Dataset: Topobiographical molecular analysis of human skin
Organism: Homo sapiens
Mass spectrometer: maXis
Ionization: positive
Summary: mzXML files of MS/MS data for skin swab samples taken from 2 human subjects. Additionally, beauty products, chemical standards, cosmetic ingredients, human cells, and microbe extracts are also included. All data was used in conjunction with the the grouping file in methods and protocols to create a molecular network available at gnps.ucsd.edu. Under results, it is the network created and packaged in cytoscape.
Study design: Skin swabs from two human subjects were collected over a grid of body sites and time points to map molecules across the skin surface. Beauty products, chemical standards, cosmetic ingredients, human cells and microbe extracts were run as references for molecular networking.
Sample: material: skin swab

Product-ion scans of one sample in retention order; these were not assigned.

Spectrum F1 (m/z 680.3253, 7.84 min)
367.1351,"0.066";
366.2333,"0.020";
366.1384,"0.197";
365.1362,"1.000";
339.1130,"0.025";
338.1073,"0.110";
337.1057,"0.417";
328.7552,"0.022"

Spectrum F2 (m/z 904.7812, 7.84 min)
888.6738,"0.459";
887.6602,"0.405";
871.5905,"0.621";
859.0806,"0.567";
678.6584,"0.540";
659.4461,"0.513";
565.3461,"0.540";
561.2738,"0.675";
521.3198,"0.513";
439.3913,"0.513";
374.2361,"0.540";
349.2784,"0.513";
339.1240,"0.648";
317.2039,"0.757";
290.2432,"0.703";
289.2381,"0.703";
231.1920,"1.000";
212.1287,"0.648";
173.1594,"0.621";
164.0728,"0.594";
117.0945,"0.567";
115.1118,"0.648"

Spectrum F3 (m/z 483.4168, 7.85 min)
481.3700,"0.582";
480.3601,"0.552";
450.8172,"0.314";
444.2852,"0.329";
437.3767,"0.463";
396.2627,"0.314";
383.8199,"0.388";
381.0944,"0.343";
327.0453,"0.373";
285.2861,"0.299";
285.0338,"0.403";
271.2118,"0.329";
245.1367,"0.299";
239.2362,"0.716";
239.1903,"0.314";
239.1455,"0.433";
190.1217,"0.358";
189.1187,"0.299";
173.0889,"0.314";
171.0987,"0.806";
164.1263,"0.314";
158.9589,"0.299";
157.1218,"0.343";
151.0982,"0.343";
143.1076,"0.343";
141.1140,"1.000";
117.0903,"0.343";
112.0883,"0.314"

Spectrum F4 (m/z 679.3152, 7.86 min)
661.4697,"0.020";
367.1421,"0.071";
366.1388,"0.140";
365.1352,"1.000";
339.1084,"0.022";
338.1061,"0.099";
337.1050,"0.382";
291.9699,"0.022";
185.0515,"0.021"

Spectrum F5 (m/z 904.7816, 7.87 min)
899.4628,"0.276";
888.6938,"0.500";
887.6584,"0.816";
853.7638,"0.395";
846.5986,"0.342";
798.4728,"0.290";
580.4363,"0.276";
562.4291,"0.263";
541.4115,"0.329";
539.4149,"0.447";
492.3814,"0.276";
463.2497,"0.276";
407.2871,"0.276";
366.2906,"0.276";
365.1310,"0.263";
337.1028,"0.513";
309.2243,"0.460";
290.1454,"0.342";
289.2343,"0.697";
243.1332,"0.276";
232.1931,"0.460";
231.1984,"1.000";
174.1551,"0.487";
173.1531,"0.947";
159.1421,"0.342";
145.1095,"0.303";
117.0890,"0.276";
115.1125,"0.513"

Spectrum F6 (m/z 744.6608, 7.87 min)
732.6464,"0.400";
727.5619,"1.000";
725.4905,"0.380";
683.4899,"0.520";
669.3478,"0.460";
667.9700,"0.520";
606.3405,"0.560";
555.3975,"0.440";
503.3047,"0.500";
468.0547,"0.400";
456.2372,"0.440";
415.2552,"0.500";
387.2752,"0.400";
384.8337,"0.440";
365.1292,"0.880";
364.2883,"0.380";
363.2266,"0.540";
348.1798,"0.380";
337.1061,"0.760";
300.1908,"0.720";
289.2317,"0.480";
249.1564,"0.400";
240.1231,"0.380";
240.0030,"0.520";
175.0985,"0.440";
147.0052,"0.480";
144.0767,"0.440";
133.0855,"0.420"

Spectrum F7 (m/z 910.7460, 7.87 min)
910.7585,"0.370";
908.3452,"0.413";
907.6918,"0.935";
906.6969,"1.000";
890.6631,"0.391";
757.3859,"0.457";
738.4998,"0.326";
560.3752,"0.413";
556.4100,"0.500";
432.0298,"0.478";
366.1473,"0.631";
337.1062,"0.478";
332.9832,"0.500";
255.1611,"0.413";
157.1220,"0.478";
141.1128,"0.500";
117.1184,"0.413";
116.1157,"0.522";
115.1110,"0.413"

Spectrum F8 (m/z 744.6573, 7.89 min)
729.5500,"0.468";
728.5687,"1.000";
728.0310,"0.339";
727.5574,"0.871";
700.3871,"0.355";
689.4491,"0.339";
506.2957,"0.339";
503.3047,"0.355";
503.2092,"0.339";
365.1394,"0.581";
349.2603,"0.339";
349.1859,"0.355";
337.1035,"0.709";
331.0053,"0.371";
309.2558,"0.323";
283.2645,"0.564";
272.1985,"0.339";
270.2863,"0.323";
265.1660,"0.581";
215.1891,"0.339";
186.1327,"0.387";
177.1136,"0.742";
173.1561,"0.629";
161.1170,"0.339";
159.1396,"0.371";
125.0968,"0.355";
105.0753,"0.452";
105.0346,"0.387"

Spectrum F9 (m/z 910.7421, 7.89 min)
908.7153,"0.255";
907.6987,"0.843";
906.6965,"1.000";
889.5800,"0.392";
851.4939,"0.372";
843.7260,"0.372";
833.6442,"0.392";
613.4354,"0.412";
510.3704,"0.490";
491.7552,"0.451";
471.0964,"0.372";
389.2519,"0.981";
337.1283,"0.372";
254.1842,"0.353";
231.1980,"0.353";
173.1515,"0.294"

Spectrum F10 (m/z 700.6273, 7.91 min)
685.5373,"0.390";
684.5301,"0.589";
683.5314,"1.000";
657.0134,"0.156";
640.5252,"0.199";
535.4644,"0.156";
459.2797,"0.163";
415.2484,"0.177";
397.2449,"0.277";
355.0691,"0.170";
354.2180,"0.177";
337.1091,"0.532";
313.3130,"0.383";
297.0743,"0.156";
283.2643,"0.326";
274.1864,"0.192";
269.2914,"0.177";
265.1629,"0.319";
244.1230,"0.156";
225.2551,"0.213";
221.1375,"0.248";
177.1146,"0.199";
164.0754,"0.312";
163.0749,"0.447";
153.1647,"0.163";
141.1609,"0.184";
133.0853,"0.433";
117.0888,"0.277"

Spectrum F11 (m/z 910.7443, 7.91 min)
907.7042,"0.649";
907.3680,"0.595";
906.6929,"1.000";
749.4886,"0.540";
564.3777,"0.540";
549.8587,"0.540";
523.3376,"0.568";
520.2766,"0.595";
475.2955,"0.540";
452.3721,"0.514";
406.9043,"0.568";
386.2159,"0.351";
365.1432,"0.757";
337.1135,"0.865";
322.2023,"0.514";
312.2240,"0.568";
311.7289,"0.514";
289.2112,"0.540";
285.2185,"0.540";
173.1543,"0.622";
153.1277,"0.540"

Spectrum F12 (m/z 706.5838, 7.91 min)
603.6016,"0.022";
571.3992,"0.021";
462.2271,"0.023";
367.1522,"0.043";
367.1433,"0.030";
366.1374,"0.330";
365.8645,"0.027";
365.1352,"1.000";
364.3867,"0.021";
254.1742,"0.027";
241.1037,"0.024";
227.1959,"0.023";
223.1504,"0.024";
195.1715,"0.024";
164.0856,"0.024";
155.1320,"0.022";
145.1213,"0.027"

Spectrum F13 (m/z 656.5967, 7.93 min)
654.4169,"0.091";
645.8901,"0.099";
642.5208,"0.091";
641.5020,"0.202";
640.5116,"0.407";
639.5018,"1.000";
595.5203,"0.095";
415.2970,"0.095";
415.2579,"0.257";
407.3055,"0.091";
357.3361,"0.371";
341.1996,"0.091";
339.1082,"0.273";
338.1101,"0.146";
337.1022,"0.123";
327.2071,"0.190";
283.1806,"0.091";
273.1931,"0.119";
225.2581,"0.126";
221.1353,"0.206";
201.1494,"0.091";
177.1112,"0.130";
161.1199,"0.091";
160.9932,"0.087";
157.0919,"0.095";
133.0865,"0.229";
131.0693,"0.087";
111.0811,"0.095"

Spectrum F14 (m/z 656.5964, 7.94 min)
647.4423,"0.080";
642.5092,"0.122";
641.5266,"0.076";
640.5099,"0.292";
639.5018,"1.000";
639.4036,"0.076";
441.7578,"0.076";
424.3281,"0.094";
416.2700,"0.128";
415.2574,"0.170";
359.7411,"0.094";
339.0985,"0.101";
338.1047,"0.184";
337.1021,"0.205";
313.3086,"0.080";
291.2210,"0.160";
289.2281,"0.087";
265.1623,"0.076";
239.1534,"0.080";
227.1239,"0.076";
225.1775,"0.083";
221.1392,"0.163";
177.1096,"0.132";
149.0612,"0.080";
141.1586,"0.076";
135.1000,"0.090";
133.0854,"0.104";
117.0946,"0.163"

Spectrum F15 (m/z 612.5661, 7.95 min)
609.9142,"0.069";
596.4825,"0.229";
595.4780,"1.000";
567.4094,"0.065";
552.4548,"0.072";
419.3626,"0.105";
371.2283,"0.248";
365.1416,"0.092";
358.3453,"0.085";
357.3361,"0.144";
337.1077,"0.131";
327.2126,"0.085";
314.3107,"0.075";
269.2845,"0.065";
268.8726,"0.075";
265.1690,"0.114";
252.2380,"0.088";
249.1405,"0.065";
239.1534,"0.069";
225.2622,"0.082";
222.1460,"0.085";
221.1375,"0.105";
211.1339,"0.065";
177.1136,"0.108";
135.1208,"0.082";
133.0850,"0.196";
113.1293,"0.072";
97.1010,"0.072"

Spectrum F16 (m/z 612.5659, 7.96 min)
597.4814,"0.052";
596.4819,"0.180";
595.4775,"1.000";
507.4198,"0.045";
490.8558,"0.042";
463.3991,"0.049";
372.2406,"0.092";
371.2274,"0.183";
358.3443,"0.089";
357.3336,"0.205";
337.1138,"0.055";
327.2323,"0.044";
327.2009,"0.039";
314.3096,"0.049";
313.8492,"0.040";
313.3074,"0.087";
310.8449,"0.037";
309.1975,"0.069";
267.1517,"0.044";
265.1636,"0.040";
221.1378,"0.156";
177.1126,"0.171";
161.1104,"0.064";
133.0863,"0.113";
113.1272,"0.039";
111.1188,"0.039";
97.1010,"0.040";
89.0563,"0.039"

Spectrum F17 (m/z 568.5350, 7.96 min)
565.3651,"0.105";
553.4588,"0.228";
552.4569,"0.411";
551.4531,"1.000";
527.2062,"0.091";
524.4191,"0.091";
511.3766,"0.096";
405.3578,"0.119";
357.9070,"0.100";
357.3355,"0.110";
351.8471,"0.105";
337.1025,"0.151";
328.2052,"0.114";
327.2006,"0.406";
314.3142,"0.100";
313.3082,"0.114";
275.1750,"0.114";
265.1690,"0.128";
250.1866,"0.091";
221.1420,"0.183";
178.1263,"0.087";
178.1077,"0.091";
159.1143,"0.091";
146.1170,"0.091";
133.0863,"0.173";
130.9860,"0.091";
129.9913,"0.091";
99.0462,"0.114"

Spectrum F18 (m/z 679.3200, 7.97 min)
447.0176,"0.021";
368.1362,"0.036";
367.1413,"0.055";
366.1394,"0.257";
365.1364,"1.000";
355.2977,"0.021";
339.1074,"0.030";
338.1046,"0.123";
338.0706,"0.021";
337.1048,"0.553";
298.1754,"0.027";
253.1640,"0.021";
177.1088,"0.021"

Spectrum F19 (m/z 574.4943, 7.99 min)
572.1022,"0.286";
571.4869,"0.443";
571.3829,"0.229";
564.9016,"0.300";
556.2918,"0.271";
545.8004,"0.271";
487.0174,"0.300";
445.7738,"0.286";
443.2839,"0.400";
380.9505,"0.271";
366.1613,"0.257";
365.1280,"0.386";
354.8141,"0.286";
337.1064,"1.000";
284.2654,"0.271";
261.1132,"0.529";
260.1005,"0.328";
240.1443,"0.271";
182.9532,"0.328";
177.1192,"0.328";
132.0918,"0.271";
98.9176,"0.271"

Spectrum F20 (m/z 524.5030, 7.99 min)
521.2059,"0.067";
509.4286,"0.254";
508.4265,"0.449";
507.4234,"1.000";
489.3720,"0.067";
453.0992,"0.067";
369.1801,"0.064";
365.1372,"0.107";
358.3269,"0.070";
349.2559,"0.070";
313.3105,"0.101";
283.1749,"0.291";
270.8417,"0.070";
269.2815,"0.067";
239.1686,"0.098";
239.1440,"0.067";
221.1392,"0.116";
192.0729,"0.076";
183.2088,"0.064";
179.1172,"0.067";
177.1104,"0.217";
175.1271,"0.064";
169.1978,"0.061";
155.1814,"0.076";
134.0850,"0.064";
133.0834,"0.177";
119.0995,"0.061";
117.0902,"0.064"

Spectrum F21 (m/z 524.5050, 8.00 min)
510.1043,"0.024";
509.4284,"0.093";
509.3802,"0.024";
508.5160,"0.021";
508.4276,"0.341";
507.4251,"1.000";
485.2419,"0.021";
420.3772,"0.048";
419.3756,"0.053";
394.7992,"0.023";
357.3349,"0.042";
353.8446,"0.026";
325.1958,"0.022";
313.3069,"0.058";
295.2161,"0.022";
285.1867,"0.024";
283.1752,"0.208";
265.1658,"0.058";
239.1496,"0.046";
225.2552,"0.024";
221.1409,"0.044";
177.1112,"0.063";
175.1375,"0.024";
141.1607,"0.021";
133.0856,"0.127";
131.0701,"0.031";
117.0886,"0.036";
105.0323,"0.022"

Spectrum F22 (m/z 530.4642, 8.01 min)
487.1093,"0.714";
408.3046,"0.786";
365.9134,"0.786";
365.1320,"0.750";
338.1050,"0.571";
326.9406,"0.714";
322.7159,"1.000";
314.1940,"0.714";
309.1327,"0.821";
259.1586,"0.786";
215.1682,"0.786";
175.1428,"0.750";
157.1231,"0.714";
134.0891,"0.786";
118.0948,"0.964";
117.0858,"0.679"

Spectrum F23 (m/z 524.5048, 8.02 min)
522.5993,"0.062";
521.3969,"0.034";
510.3696,"0.044";
509.4298,"0.067";
508.4305,"0.240";
507.4265,"1.000";
481.3216,"0.036";
480.5412,"0.037";
357.3343,"0.058";
337.1100,"0.037";
314.3141,"0.053";
313.3084,"0.167";
313.2699,"0.059";
299.2575,"0.044";
284.1776,"0.040";
283.1739,"0.221";
269.1398,"0.034";
266.1766,"0.039";
240.1690,"0.034";
239.1533,"0.056";
229.1371,"0.048";
221.1392,"0.033";
177.1105,"0.128";
169.1908,"0.033";
133.0864,"0.206";
131.0701,"0.039";
127.1507,"0.064";
127.0700,"0.040"

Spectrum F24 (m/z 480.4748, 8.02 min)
465.4043,"0.077";
464.4003,"0.314";
463.3995,"1.000";
420.3788,"0.034";
419.3748,"0.029";
368.0237,"0.030";
357.3394,"0.055";
314.3117,"0.042";
313.3091,"0.092";
283.1704,"0.030";
269.2935,"0.048";
241.1566,"0.036";
240.1512,"0.075";
239.1500,"0.222";
226.2646,"0.029";
225.2597,"0.048";
221.1357,"0.086";
177.1134,"0.101";
175.1298,"0.029";
155.1779,"0.031";
151.0983,"0.030";
141.1608,"0.030";
141.1172,"0.030";
139.1414,"0.030";
134.0896,"0.047";
133.0864,"0.119";
112.0870,"0.029";
111.1187,"0.048"

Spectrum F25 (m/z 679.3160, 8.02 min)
535.9426,"0.023";
367.1375,"0.074";
366.1394,"0.281";
365.2560,"0.024";
365.1358,"1.000";
338.1053,"0.126";
337.1047,"0.520";
284.1616,"0.027";
260.1006,"0.020";
244.1010,"0.025";
217.0389,"0.022"

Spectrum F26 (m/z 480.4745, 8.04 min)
465.4091,"0.069";
464.4019,"0.352";
463.3993,"1.000";
461.2357,"0.042";
437.8174,"0.045";
420.3727,"0.038";
375.3473,"0.039";
357.3327,"0.059";
313.3068,"0.089";
311.2900,"0.036";
267.1344,"0.038";
240.1522,"0.038";
239.1494,"0.321";
221.1380,"0.058";
177.1124,"0.138";
174.1603,"0.041";
173.1281,"0.036";
169.1953,"0.038";
167.0582,"0.034";
155.1790,"0.041";
150.0727,"0.034";
141.1642,"0.042";
141.1116,"0.102";
139.1510,"0.039";
133.0847,"0.103";
113.0933,"0.034";
107.0757,"0.036";
89.0619,"0.036"

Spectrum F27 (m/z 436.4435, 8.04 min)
422.3795,"0.038";
421.3703,"0.034";
420.3755,"0.504";
419.3739,"1.000";
419.3135,"0.041";
418.8251,"0.047";
407.3735,"0.038";
399.2602,"0.034";
375.3447,"0.043";
349.7169,"0.039";
337.1060,"0.034";
269.2814,"0.032";
251.1686,"0.038";
225.2555,"0.034";
205.0879,"0.043";
196.1222,"0.075";
195.1219,"0.436";
178.1102,"0.038";
177.9882,"0.038";
177.1104,"0.162";
155.1843,"0.048";
151.0980,"0.043";
141.1638,"0.034";
134.0902,"0.036";
133.0853,"0.117";
128.0446,"0.036";
125.1300,"0.048";
107.0860,"0.039"

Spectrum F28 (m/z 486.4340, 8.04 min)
484.7694,"0.643";
484.7256,"0.548";
484.4058,"0.357";
455.3494,"0.809";
427.3417,"0.524";
421.2455,"0.524";
411.2107,"0.476";
405.3535,"1.000";
402.8915,"0.476";
365.1345,"0.452";
337.1006,"0.786";
322.8269,"0.476";
313.0886,"0.452";
291.2094,"0.524";
233.1256,"0.571";
231.1566,"0.452";
211.1540,"0.452";
194.9326,"0.452";
173.1542,"0.500";
151.1047,"0.524";
141.1183,"0.643";
115.1108,"0.476"

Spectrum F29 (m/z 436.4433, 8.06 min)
421.3826,"0.052";
421.3499,"0.057";
420.3784,"0.277";
419.4820,"0.035";
419.3743,"1.000";
415.7793,"0.032";
387.2984,"0.030";
375.3419,"0.057";
239.1452,"0.052";
225.2590,"0.032";
213.1726,"0.028";
196.1282,"0.055";
195.1216,"0.230";
192.9393,"0.028";
179.1387,"0.032";
179.0163,"0.028";
178.2032,"0.034";
177.1126,"0.106";
169.1902,"0.030";
163.0786,"0.034";
162.9060,"0.031";
155.1779,"0.030";
153.1696,"0.031";
151.0965,"0.050";
143.9453,"0.031";
134.0867,"0.066";
133.0849,"0.118";
107.0725,"0.030"

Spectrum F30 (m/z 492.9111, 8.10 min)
490.8767,"0.269";
490.3816,"0.222";
485.3465,"0.404";
484.8468,"0.678";
484.3446,"0.725";
482.3690,"0.702";
481.8651,"1.000";
470.3275,"0.152";
372.2461,"0.146";
365.1358,"0.176";
311.2195,"0.176";
301.2290,"0.181";
290.2431,"0.275";
289.2375,"0.205";
272.1986,"0.667";
269.7167,"0.287";
255.1544,"0.146";
243.1730,"0.292";
233.1766,"0.269";
231.1941,"0.456";
214.1515,"0.158";
203.1618,"0.164";
195.1379,"0.146";
185.1343,"0.257";
173.1528,"0.567";
115.1103,"0.211";
99.0441,"0.170";
97.1047,"0.146"

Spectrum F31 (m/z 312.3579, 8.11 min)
310.3074,"0.365";
295.8791,"0.302";
253.8220,"0.317";
228.0864,"0.476";
149.0568,"1.000";
105.0324,"0.508"

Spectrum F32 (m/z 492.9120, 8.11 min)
491.3857,"0.299";
490.8857,"0.279";
490.3795,"0.415";
485.3524,"0.463";
484.8483,"0.782";
484.3520,"0.680";
483.8721,"0.184";
483.3631,"0.394";
482.3750,"1.000";
481.8660,"0.891";
405.3240,"0.197";
365.1342,"0.177";
301.2141,"0.231";
291.2142,"0.231";
272.6968,"0.177";
272.2439,"0.218";
269.7205,"0.286";
261.1628,"0.184";
243.1799,"0.463";
241.1959,"0.197";
233.1749,"0.265";
231.1895,"0.252";
214.1558,"0.347";
175.1328,"0.326";
174.1602,"0.258";
173.1535,"0.898";
157.1067,"0.177";
117.0902,"0.333"

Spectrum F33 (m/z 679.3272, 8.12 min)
677.4610,"0.034";
640.4609,"0.023";
639.9508,"0.021";
638.2720,"0.027";
506.8809,"0.021";
367.1448,"0.067";
366.1400,"0.337";
366.0922,"0.021";
365.1361,"1.000";
349.2558,"0.027";
339.1080,"0.045";
338.1084,"0.142";
337.7266,"0.022";
337.1059,"0.589";
335.2065,"0.026";
330.9503,"0.021";
328.7441,"0.021";
253.1858,"0.024";
226.1748,"0.025";
159.0364,"0.023";
147.0966,"0.021";
136.0837,"0.023";
105.0670,"0.025"

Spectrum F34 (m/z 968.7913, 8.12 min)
965.7394,"0.813";
965.6555,"0.297";
964.7381,"1.000";
963.7344,"0.203";
947.7028,"0.219";
937.6860,"0.297";
923.0288,"0.297";
904.9908,"0.297";
869.6422,"0.437";
849.5266,"0.406";
631.7090,"0.391";
623.3265,"0.281";
583.7833,"0.344";
521.9006,"0.297";
389.2606,"0.312";
389.0998,"0.391";
371.2266,"0.328";
365.1380,"0.219";
321.2533,"0.344";
278.2901,"0.359";
138.1113,"0.312";
137.0828,"0.297"

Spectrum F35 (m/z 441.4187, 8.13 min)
439.6997,"0.415";
425.3691,"0.812";
423.3670,"0.434";
422.3234,"0.415";
329.2383,"0.396";
327.2320,"0.434";
292.9013,"0.453";
279.0968,"0.396";
263.1975,"0.396";
246.2366,"0.547";
217.1942,"0.377";
210.1267,"0.396";
203.1733,"0.453";
176.0756,"0.377";
175.1460,"0.963";
175.1057,"0.434";
170.1068,"0.396";
161.1319,"0.434";
149.1364,"0.396";
149.0960,"0.792";
145.1021,"1.000";
139.1507,"0.377";
135.0781,"0.566";
133.0981,"0.491";
121.1013,"0.528";
119.0888,"0.377";
111.1166,"0.415";
109.1021,"0.453"

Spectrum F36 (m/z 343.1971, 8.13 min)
341.3907,"0.054";
311.1812,"0.064";
301.0693,"0.062";
237.0089,"0.064";
217.0741,"0.056";
164.0784,"0.121";
163.0741,"1.000";
133.0877,"0.067";
106.0367,"0.083";
105.0328,"0.670"

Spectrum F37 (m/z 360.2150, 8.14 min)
347.8677,"0.025";
330.7299,"0.027";
175.0929,"0.023";
164.0780,"0.168";
163.0749,"1.000";
133.1037,"0.035";
106.0371,"0.023";
105.0335,"0.368"

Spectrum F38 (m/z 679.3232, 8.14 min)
384.2054,"0.023";
367.1454,"0.038";
366.1368,"0.248";
365.1354,"1.000";
351.2578,"0.024";
339.1084,"0.044";
338.1057,"0.213";
337.1047,"0.677";
281.1699,"0.034";
246.9016,"0.026";
232.1036,"0.027"

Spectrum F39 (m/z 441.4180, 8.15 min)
439.3885,"0.320";
422.3603,"0.380";
365.1384,"0.440";
354.3238,"0.500";
317.2359,"0.400";
307.9526,"0.400";
278.2141,"0.380";
270.0376,"0.580";
257.1878,"0.420";
249.1624,"0.460";
240.1567,"0.400";
239.1503,"0.380";
221.1353,"0.380";
217.9773,"0.380";
217.0741,"0.400";
189.1609,"0.420";
171.0780,"0.380";
165.1671,"0.560";
159.1132,"0.420";
149.1311,"0.360";
149.0981,"0.400";
146.1073,"0.400";
133.1047,"1.000";
123.1199,"0.400";
123.0768,"0.480";
119.0875,"0.340";
107.0840,"0.400";
91.0562,"0.460"

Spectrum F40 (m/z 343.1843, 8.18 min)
341.3988,"0.052";
341.1262,"0.075";
340.4009,"0.067";
300.8454,"0.082";
266.1703,"0.093";
249.9194,"0.082";
209.1136,"0.086";
187.0339,"0.093";
164.0826,"0.104";
163.0740,"1.000";
107.0861,"0.078";
105.0344,"0.526"

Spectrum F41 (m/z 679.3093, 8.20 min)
663.4558,"0.025";
641.0289,"0.021";
532.4281,"0.026";
367.1392,"0.061";
366.1386,"0.370";
365.1357,"1.000";
365.0134,"0.026";
363.2303,"0.024";
338.1106,"0.147";
337.1047,"0.604";
251.1248,"0.025";
244.1014,"0.021";
243.0978,"0.042";
241.1563,"0.026";
133.1039,"0.022";
125.1390,"0.027"

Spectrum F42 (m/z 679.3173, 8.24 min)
652.4348,"0.020";
484.0213,"0.020";
468.4458,"0.028";
367.1425,"0.053";
366.1401,"0.318";
365.1354,"1.000";
349.9067,"0.023";
339.1121,"0.031";
338.1072,"0.141";
337.1049,"0.501";
181.0971,"0.024"

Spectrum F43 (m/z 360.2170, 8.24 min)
221.1175,"0.022";
165.0784,"0.021";
164.0771,"0.126";
163.0751,"1.000";
105.0343,"0.188"

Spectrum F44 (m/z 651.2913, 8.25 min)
620.4022,"0.030";
618.4526,"0.032";
541.9752,"0.037";
397.2298,"0.037";
365.1420,"0.035";
339.1074,"0.122";
338.1075,"0.318";
337.7356,"0.023";
337.1971,"0.023";
337.1516,"0.055";
337.1046,"1.000";
320.9755,"0.042";
309.2727,"0.032";
306.1305,"0.036";
299.2334,"0.030";
289.8842,"0.030";
269.8633,"0.027";
195.1297,"0.029";
105.0324,"0.029"

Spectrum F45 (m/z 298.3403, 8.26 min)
296.3001,"0.815";
284.1615,"1.000";
283.1705,"0.704";
265.1752,"0.741";
265.1447,"1.000";
131.0701,"0.704";
121.1018,"0.778"

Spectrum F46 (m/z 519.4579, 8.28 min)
514.3616,"0.080";
513.8697,"0.292";
513.3670,"0.202";
511.8942,"0.145";
511.4664,"0.053";
511.3955,"0.348";
510.8915,"1.000";
482.3550,"0.055";
365.1330,"0.086";
360.2541,"0.078";
359.2567,"0.072";
328.7697,"0.053";
301.2147,"0.065";
300.2353,"0.068";
299.2405,"0.149";
298.2714,"0.053";
289.2392,"0.110";
270.2141,"0.106";
269.7248,"0.121";
261.7097,"0.082";
243.1767,"0.057";
233.1776,"0.078";
231.1968,"0.115";
203.1621,"0.057";
173.1554,"0.299";
117.0884,"0.096";
116.1178,"0.051";
115.1126,"0.217"

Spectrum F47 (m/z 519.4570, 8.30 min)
513.8732,"0.186";
513.3704,"0.573";
512.4006,"0.105";
511.8957,"0.324";
511.3959,"1.000";
510.8912,"0.891";
463.3670,"0.068";
405.3157,"0.068";
356.7812,"0.118";
349.2512,"0.107";
347.2694,"0.074";
330.7423,"0.066";
298.7391,"0.293";
272.6970,"0.078";
272.1987,"0.126";
270.2205,"0.126";
269.7224,"0.140";
243.1765,"0.093";
233.1755,"0.072";
231.1943,"0.099";
214.1582,"0.126";
185.1299,"0.091";
175.1340,"0.105";
173.1521,"0.398";
159.1369,"0.076";
117.0907,"0.181";
115.1124,"0.101"

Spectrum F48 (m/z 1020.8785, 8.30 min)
1004.7513,"0.701";
1003.7612,"0.403";
1003.7053,"0.263";
904.6986,"0.368";
749.3904,"0.368";
738.5123,"0.333";
579.2914,"0.368";
366.1438,"0.368";
365.1261,"0.386";
347.2812,"0.789";
339.0911,"0.333";
290.2568,"0.491";
289.2372,"0.614";
255.1513,"0.333";
231.1977,"0.877";
174.1577,"0.368";
173.1560,"1.000";
117.0881,"0.386";
115.1110,"0.368"

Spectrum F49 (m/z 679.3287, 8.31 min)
367.1418,"0.035";
366.1381,"0.243";
365.1361,"1.000";
339.1140,"0.034";
338.1072,"0.144";
337.1041,"0.529"

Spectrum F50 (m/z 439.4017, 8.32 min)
421.3407,"0.426";
395.0051,"0.407";
351.2207,"0.407";
305.2303,"0.426";
281.2300,"0.481";
273.1832,"0.407";
261.1149,"0.500";
257.0508,"0.444";
233.1560,"0.722";
215.1714,"0.389";
213.1638,"0.500";
203.1762,"0.611";
192.1832,"0.407";
187.1507,"0.444";
173.0975,"0.426";
159.1093,"0.426";
150.1019,"0.444";
149.0966,"1.000";
147.1184,"0.796";
135.1172,"0.407";
135.0827,"0.481";
133.0973,"0.426";
123.1175,"0.444";
121.0947,"0.444";
120.0910,"0.407";
109.1041,"0.426";
107.9641,"0.426";
105.0365,"0.407"

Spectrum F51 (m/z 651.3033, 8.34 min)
649.4263,"0.022";
617.4595,"0.028";
573.4635,"0.028";
536.4262,"0.026";
496.3744,"0.032";
494.3637,"0.033";
410.8359,"0.032";
366.1382,"0.029";
365.1360,"0.025";
351.0493,"0.028";
340.1133,"0.026";
339.1100,"0.128";
338.1074,"0.300";
337.1047,"1.000";
336.8433,"0.028";
321.2536,"0.028";
317.2217,"0.028";
232.1855,"0.031";
217.0859,"0.028";
206.1228,"0.028";
175.0667,"0.028";
171.1378,"0.031";
132.9777,"0.026"
